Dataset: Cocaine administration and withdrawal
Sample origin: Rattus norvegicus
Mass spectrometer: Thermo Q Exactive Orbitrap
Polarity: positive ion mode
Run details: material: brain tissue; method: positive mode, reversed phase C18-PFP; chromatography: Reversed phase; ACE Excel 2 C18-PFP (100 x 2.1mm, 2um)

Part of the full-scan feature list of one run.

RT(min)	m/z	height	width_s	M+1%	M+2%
5.15	574.4	3.1e4	2	-	-
5.15	471.5	2.7e4	4	-	-
5.15	599.3	2.5e4	5	-	-
5.16	294.0	4.3e4	2	-	-
5.16	297.3	4.1e4	3	-	-
5.16	191.2	3.8e4	10	-	-
5.16	277.2	3.3e4	9	-	-
5.16	320.1	3.0e4	5	-	-
5.16	241.2	3.0e4	9	-	-
5.16	321.2	2.8e4	5	-	-
5.16	423.5	2.4e4	7	-	-
5.17	642.2	8.6e4	2	-	-
5.17	235.2	8.0e4	2	-	-
5.17	203.1	3.6e4	26	-	-
5.17	387.4	3.2e4	3	-	-
5.17	625.9	2.7e4	3	-	-
5.17	129.2	2.7e4	17	-	-
5.17	80.3	2.5e4	4	-	-
5.17	639.3	2.4e4	4	-	-
5.17	162.1	2.4e4	23	-	-
5.17	130.2	2.3e4	6	-	-
5.17	627.3	2.2e4	6	-	-
5.17	200.2	6.1e4	11	-	-
5.17	342.1	5.9e4	3	-	-
5.17	426.2	4.6e4	3	-	-
5.17	611.5	4.1e4	2	-	-
5.17	341.3	3.4e4	3	-	-
5.17	617.6	3.0e4	4	-	-
5.17	641.5	2.8e4	5	-	-
5.17	427.3	2.4e4	3	-	-
5.17	610.2	2.3e4	4	-	-
5.17	647.5	2.2e4	2	-	-
5.18	534.0	4.2e4	2	-	-
5.18	456.4	3.7e4	3	-	-
5.18	119.1	3.5e4	18	-	-
5.18	193.1	3.1e4	11	-	-
5.18	517.2	2.4e4	2	-	-
5.18	539.3	2.3e4	3	-	-
5.18	457.4	2.3e4	4	-	-
5.19	281.2	4.7e4	4	-	-
5.19	103.2	4.5e4	10	-	-
5.19	298.1	4.1e4	4	-	-
5.19	282.3	3.3e4	9	-	-
5.19	219.2	3.2e4	7	-	-
5.19	213.1	3.1e4	7	-	-
5.19	230.1	2.8e4	9	-	-
5.19	303.2	2.7e4	6	-	-
5.19	623.4	2.3e4	4	-	-
5.20	223.2	3.7e4	10	-	-
5.20	274.1	3.1e4	9	-	-
5.20	287.6	3.0e4	6	-	-
5.21	284.0	9.0e4	2	-	-
5.21	314.1	7.6e4	3	-	-
5.21	365.3	3.8e4	3	-	-
5.21	285.2	3.0e4	12	-	-
5.21	590.1	2.9e4	2	-	-
5.21	256.9	3.9e4	10	-	-
5.21	269.1	3.8e4	8	-	-
5.21	319.3	3.3e4	2	-	-
5.21	255.2	3.0e4	9	-	-
5.22	737.6	3.1e4	2	65	-
5.23	461.3	8.5e4	3	-	-
5.23	420.0	7.5e4	3	-	-
5.23	392.3	4.4e4	4	-	-
5.23	268.2	3.7e4	6	-	-
5.23	423.2	2.8e4	4	-	-
5.23	887.4	2.6e4	10	64	-
5.23	732.4	2.6e4	4	-	-
5.23	430.4	2.4e4	9	-	-
5.23	594.3	2.2e4	5	-	-
5.23	463.3	7.3e4	2	-	-
5.23	445.3	6.5e4	2	38	-
5.23	389.1	5.1e4	2	-	-
5.23	462.3	4.6e4	2	-	-
5.23	450.0	4.3e4	3	-	-
5.23	429.4	4.0e4	3	-	-
5.23	465.3	3.4e4	3	-	-
5.23	425.2	3.2e4	2	-	-
5.23	422.1	2.9e4	4	-	-
5.23	881.4	2.2e4	4	-	-
5.23	447.2	2.2e4	12	-	-
5.24	295.9	3.8e4	3	-	-
5.24	881.8	2.2e4	10	-	-
5.25	149.1	2.7e4	13	-	-
5.25	406.1	2.4e4	5	-	-
5.25	339.3	9.2e4	2	-	-
5.25	272.1	7.8e4	3	-	-
5.25	271.3	5.1e4	4	-	-
5.25	646.1	4.8e4	3	54	-
5.25	205.1	4.2e4	21	-	-
5.25	714.1	4.0e4	3	-	-
5.25	538.0	3.6e4	3	-	-
5.25	256.1	3.2e4	7	-	-
5.25	417.3	2.7e4	8	-	-
5.25	609.7	2.7e4	4	-	-
5.26	105.1	6.0e4	22	-	-
5.26	278.5	5.2e4	3	-	-
5.26	274.2	3.3e4	7	-	-
5.26	204.2	3.2e4	11	-	-
5.26	682.3	2.5e4	5	-	-
